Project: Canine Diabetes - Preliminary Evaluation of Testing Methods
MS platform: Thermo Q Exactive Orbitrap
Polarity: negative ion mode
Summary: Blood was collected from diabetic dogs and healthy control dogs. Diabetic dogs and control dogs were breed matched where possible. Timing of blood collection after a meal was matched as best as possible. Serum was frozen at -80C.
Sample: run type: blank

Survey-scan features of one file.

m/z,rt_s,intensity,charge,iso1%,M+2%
149.047,3,1.1e5,-,-,-
125.899,3,1.1e5,-,-,-
118.993,3,2.6e4,-,-,-
159.067,3,1.3e5,-,-,-
124.028,3,1.2e5,-,-,-
136.052,3,9.7e4,-,-,-
175.062,3,9.6e4,-,-,-
121.052,3,9.5e4,-,-,-
115.921,3,9.1e4,-,-,-
134.036,3,9.1e4,-,-,-
164.047,3,7.3e4,-,-,-
108.020,3,7.0e4,-,-,-
107.025,3,6.9e4,-,-,-
168.989,3,5.2e4,-,-,-
99.925,3,4.9e4,-,-,-
95.025,3,4.4e4,-,-,-
176.903,3,3.1e4,-,-,-
104.928,3,2.7e4,-,-,-
172.063,4,1.3e5,-,-,-
826.560,4,1.0e5,-,-,-
830.591,4,7.8e4,-,-,-
160.063,4,6.8e4,-,-,-
162.067,4,6.2e4,-,-,-
171.934,4,4.8e4,-,-,-
221.800,4,3.8e4,-,-,-
316.874,4,1.3e5,-,-,-
250.884,4,1.2e5,-,-,-
130.875,4,1.2e5,-,-,-
260.916,4,9.2e4,-,-,-
135.971,4,9.1e4,-,-,-
135.902,4,8.6e4,-,-,-
248.960,4,8.5e4,-,-,-
366.822,4,7.9e4,-,-,-
320.795,4,7.5e4,-,-,-
315.804,4,7.2e4,-,-,-
140.986,4,7.2e4,-,-,-
223.798,4,6.6e4,-,-,-
394.817,4,6.2e4,-,-,-
124.886,4,6.1e4,-,-,-
277.011,4,6.0e4,-,-,-
256.920,4,5.6e4,-,-,-
302.831,4,5.1e4,-,-,-
191.867,4,4.4e4,-,-,-
358.843,4,4.2e4,-,-,-
94.917,4,2.8e4,-,-,-
244.798,4,2.6e4,-,-,-
288.806,4,1.3e5,-,-,-
207.919,4,1.2e5,-,-,-
255.916,4,1.2e5,-,-,-
622.708,4,1.2e5,-,-,-
264.873,4,1.1e5,-,-,-
237.911,4,1.1e5,-,-,-
400.758,4,1.1e5,-,-,-
486.764,4,1.0e5,-,-,-
456.793,4,9.4e4,-,-,-
466.748,4,9.1e4,-,-,-
153.900,4,8.4e4,-,-,-
314.806,4,8.3e4,-,-,-
472.762,4,8.1e4,-,-,-
290.803,4,7.7e4,-,-,-
377.005,4,7.7e4,-,-,-
481.794,4,7.4e4,-,-,-
332.863,4,6.9e4,-,-,-
484.792,4,6.4e4,-,-,-
212.916,4,5.8e4,-,-,-
396.764,4,5.5e4,-,-,-
135.907,4,5.4e4,-,-,-
242.801,4,5.0e4,-,-,-
254.826,4,4.9e4,-,-,-
162.933,4,4.7e4,-,-,-
388.731,4,4.6e4,-,-,-
152.905,4,4.3e4,-,-,-
230.956,4,3.9e4,-,-,-
100.953,4,3.8e4,-,-,-
279.861,4,3.8e4,-,-,-
318.891,4,2.6e4,-,-,-
186.865,4,7.2e4,-,-,-
152.046,4,6.7e4,-,-,-
321.872,4,6.4e4,-,-,-
111.020,4,5.7e4,-,-,-
125.036,4,4.8e4,-,-,-
390.729,4,2.9e4,-,-,-
193.895,5,1.3e5,-,-,-
130.015,5,9.2e4,-,-,-
112.004,5,6.0e4,-,-,-
159.934,5,5.4e4,-,-,-
227.924,5,5.1e4,-,-,-
99.020,5,4.1e4,-,-,-
330.806,5,4.0e4,-,-,-
78.958,5,3.3e4,-,-,-
218.923,5,2.5e4,-,-,-
121.004,5,2.4e4,-,-,-
86.024,5,2.3e4,-,-,-
229.938,5,2.2e4,-,-,-
452.779,5,7.2e4,-,-,-
520.731,5,6.6e4,-,-,-
304.857,5,6.2e4,-,-,-
260.863,5,5.9e4,-,-,-
377.849,5,4.6e4,-,-,-
205.915,5,4.2e4,-,-,-
233.934,5,4.2e4,-,-,-
291.861,5,3.8e4,-,-,-
237.898,5,3.6e4,-,-,-
442.750,5,3.4e4,-,-,-
453.788,5,3.3e4,-,-,-
449.778,5,3.2e4,-,-,-
698.635,5,2.7e4,-,-,-
72.937,5,2.1e4,-,-,-
315.825,5,2.1e4,-,-,-
249.830,5,1.9e4,-,-,-
323.830,5,1.1e5,-,-,-
480.770,5,1.0e5,-,-,-
175.905,5,8.9e4,-,-,-
332.847,5,8.9e4,-,-,-
87.925,5,8.3e4,-,-,-
295.835,5,7.9e4,-,-,-
331.863,5,7.0e4,-,-,-
183.918,5,6.9e4,-,-,-
303.869,5,6.1e4,-,-,-
176.936,5,5.7e4,-,-,-
330.829,5,5.4e4,-,-,-
330.861,5,5.4e4,-,-,-
546.688,5,5.2e4,-,-,-
329.828,5,5.2e4,-,-,-
317.885,5,4.5e4,-,-,-
395.760,5,4.0e4,-,-,-
403.776,5,3.9e4,-,-,-
302.864,5,3.8e4,-,-,-
287.829,5,3.7e4,-,-,-
216.908,5,3.4e4,-,-,-
324.796,5,3.2e4,-,-,-
247.871,5,3.0e4,-,-,-
278.853,5,3.0e4,-,-,-
158.922,5,2.9e4,-,-,-
329.848,5,2.8e4,-,-,-
234.761,5,2.8e4,-,-,-
459.767,5,2.7e4,-,-,-
304.832,5,2.6e4,-,-,-
270.840,5,2.5e4,-,-,-
321.815,5,2.4e4,-,-,-
378.832,5,2.1e4,-,-,-
141.944,5,1.2e5,-,-,-
145.931,5,1.1e5,-,-,-
235.926,5,9.4e4,-,-,-
191.924,5,8.3e4,-,-,-
263.866,5,7.2e4,-,-,-
478.753,5,6.9e4,-,-,-
174.900,5,6.6e4,-,-,-
331.820,5,6.6e4,-,-,-
181.930,5,5.7e4,-,-,-
289.845,5,5.6e4,-,-,-
182.934,5,3.8e4,-,-,-
236.899,5,3.7e4,-,-,-
338.839,5,3.6e4,-,-,-
464.819,5,3.6e4,-,-,-
183.933,5,3.5e4,-,-,-
488.794,5,3.3e4,-,-,-
470.743,5,3.1e4,-,-,-
339.824,5,2.8e4,-,-,-
301.834,5,2.2e4,-,-,-
273.860,5,2.2e4,-,-,-
176.897,5,1.9e4,-,-,-
307.855,5,1.1e5,-,-,-
161.045,5,1.1e5,-,-,-
171.910,5,1.0e5,-,-,-
207.051,5,6.9e4,-,-,-
239.901,5,3.5e4,-,-,-
204.931,5,3.2e4,-,-,-
275.908,5,3.0e4,-,-,-
548.760,5,2.9e4,-,-,-
349.867,5,2.4e4,-,-,-
314.786,5,2.3e4,-,-,-
545.692,5,2.2e4,-,-,-
214.940,5,2.0e4,-,-,-
189.916,6,8.6e4,-,-,-
448.775,6,4.2e4,-,-,-
387.809,6,3.3e4,-,-,-
470.814,6,2.3e4,-,-,-
315.850,6,2.2e4,-,-,-
421.817,6,2.1e4,-,-,-
240.884,6,8.3e4,-,-,-
335.844,6,5.8e4,-,-,-
400.814,6,3.6e4,-,-,-
88.932,6,2.1e4,-,-,-
402.830,6,7.0e4,-,-,-
176.889,6,6.3e4,-,-,-
412.794,6,5.7e4,-,-,-
227.901,6,4.7e4,-,-,-
476.741,6,4.4e4,-,-,-
422.822,6,3.4e4,-,-,-
392.802,6,2.3e4,-,-,-
374.821,6,2.2e4,-,-,-
101.940,6,2.0e4,-,-,-
318.871,6,9.9e4,-,-,-
398.797,6,7.0e4,-,-,-
231.906,6,3.5e4,-,-,-
414.792,6,3.1e4,-,-,-
330.879,6,2.6e4,-,-,-
264.882,6,2.4e4,-,-,-
182.880,6,2.0e4,-,-,-
